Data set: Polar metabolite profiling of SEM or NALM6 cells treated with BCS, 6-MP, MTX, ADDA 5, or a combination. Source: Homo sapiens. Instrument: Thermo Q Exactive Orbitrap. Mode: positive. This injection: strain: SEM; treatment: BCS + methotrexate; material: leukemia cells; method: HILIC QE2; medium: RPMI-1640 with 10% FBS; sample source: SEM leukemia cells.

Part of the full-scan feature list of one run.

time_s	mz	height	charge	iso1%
610	287.159	1.5e5	-	-
612	205.082	9.6e5	-	-
612	273.119	7.6e5	-	-
612	391.134	6.4e5	-	-
612	158.154	5.3e5	-	-
612	652.053	2.2e5	-	-
612	163.112	1.6e5	-	-
613	302.087	6.8e5	-	-
613	136.112	2.7e5	-	-
613	166.128	2.6e5	-	-
613	228.050	2.4e5	-	-
613	315.059	1.9e5	-	-
613	176.082	1.7e5	-	-
614	138.055	9.7e5	-	-
614	405.009	2.9e5	-	-
616	204.087	1.5e6	-	-
616	167.068	9.6e5	-	-
616	265.103	6.7e5	-	-
616	773.151	5.3e5	1	33
616	341.097	4.8e5	-	-
616	260.053	3.4e5	-	-
616	447.070	2.5e5	-	-
616	347.108	2.3e5	-	-
616	178.123	2.0e5	-	-
616	103.039	1.8e5	-	-
616	380.118	1.8e5	-	-
616	965.098	1.8e5	-	-
616	97.028	1.7e5	-	-
616	360.092	1.6e5	-	-
616	350.108	1.5e5	-	-
617	415.080	1.1e6	1	25
617	276.118	7.6e5	-	-
617	72.044	7.1e5	-	-
617	429.059	6.4e5	1	24
617	449.104	5.3e5	-	-
617	630.070	4.6e5	-	-
617	385.069	3.6e5	-	-
617	324.059	2.7e5	-	-
617	183.077	2.5e5	-	-
617	292.102	2.5e5	-	-
617	306.129	1.8e5	-	-
619	166.065	1.3e6	-	-
619	615.153	4.1e5	-	-
619	74.024	3.8e5	-	-
619	417.114	1.8e5	-	-
619	663.453	1.7e5	-	-
619	384.093	1.7e5	-	-
619	326.107	1.7e5	-	-
619	625.115	1.7e5	-	-
620	463.119	4.7e5	-	-
620	287.087	4.1e5	-	-
620	254.087	3.1e5	-	-
620	450.019	2.5e5	-	-
620	175.071	2.2e5	-	-
622	356.129	8.7e5	-	-
622	136.062	8.6e5	-	-
622	305.097	7.1e5	-	-
622	323.108	4.4e5	-	-
622	299.087	3.8e5	-	-
622	487.140	2.7e5	-	-
622	452.103	2.7e5	-	-
622	238.092	2.6e5	-	-
622	188.055	2.2e5	-	-
622	226.035	1.9e5	-	-
622	255.064	1.9e5	-	-
622	231.061	1.9e5	-	-
622	222.097	1.7e5	-	-
623	174.040	1.5e6	-	-
623	386.119	1.1e6	1	18
623	226.180	6.7e5	-	-
623	431.093	6.2e5	-	-
623	156.029	5.7e5	-	-
623	112.039	5.3e5	-	-
623	301.066	4.2e5	-	-
623	131.034	4.2e5	-	-
623	433.108	4.1e5	-	-
623	197.045	3.3e5	-	-
623	359.108	2.7e5	-	-
623	215.055	2.5e5	-	-
623	317.097	2.3e5	-	-
623	290.050	2.2e5	-	-
623	228.071	2.1e5	-	-
623	402.114	2.0e5	-	-
623	197.056	1.9e5	-	-
623	170.045	1.9e5	-	-
623	374.119	1.9e5	-	-
623	176.055	1.7e5	-	-
623	428.083	1.7e5	-	-
623	469.129	1.7e5	-	-
623	533.146	1.7e5	-	-
623	194.066	1.6e5	-	-
623	190.050	1.5e5	-	-
625	377.082	1.3e6	1	15
625	266.087	1.2e6	1	13
625	324.092	1.1e6	-	-
625	258.061	9.4e5	-	-
625	451.119	9.0e5	1	21
625	224.076	8.4e5	-	-
625	354.102	6.4e5	-	-
625	365.118	5.0e5	-	-
